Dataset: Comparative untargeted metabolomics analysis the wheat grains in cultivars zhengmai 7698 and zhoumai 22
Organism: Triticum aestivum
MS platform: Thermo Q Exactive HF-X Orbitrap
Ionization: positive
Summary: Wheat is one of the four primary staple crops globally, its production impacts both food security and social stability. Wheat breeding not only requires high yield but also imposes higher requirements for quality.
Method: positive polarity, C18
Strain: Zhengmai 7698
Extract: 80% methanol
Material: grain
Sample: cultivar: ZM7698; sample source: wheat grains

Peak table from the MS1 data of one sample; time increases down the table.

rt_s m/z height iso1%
551 509.308 4.9e6 -
551 1001.593 4.2e6 -
551 794.061 4.2e6 -
551 662.441 3.7e6 -
551 281.643 3.6e6 -
552 550.304 2.4e7 74
552 1129.640 2.4e7 52
552 678.296 2.2e7 32
552 558.295 2.2e7 29
552 104.107 1.9e7 13
552 670.929 1.3e7 80
552 673.436 1.3e7 77
552 933.101 1.1e7 134
552 835.982 9.2e6 80
552 1197.627 6.9e6 85
552 627.277 6.5e6 -
552 1279.916 5.3e6 79
552 1064.217 5.3e6 128
552 607.300 5.2e6 -
552 1192.768 4.5e6 95
552 564.304 4.4e6 -
552 588.314 4.2e6 -
552 704.421 4.0e6 64
552 903.969 3.8e6 82
552 882.257 3.5e6 -
552 542.552 3.4e6 -
552 502.329 2.2e7 41
552 801.987 1.8e7 99
552 798.979 1.2e7 69
552 1062.156 8.2e6 -
552 288.652 7.4e6 -
552 1391.872 6.6e6 106
552 740.267 6.1e6 58
552 681.418 5.0e6 -
552 930.094 5.0e6 80
552 832.972 4.0e6 71
552 1325.391 3.4e6 -
552 144.652 3.3e6 -
553 271.658 8.7e6 -
553 461.204 7.8e6 -
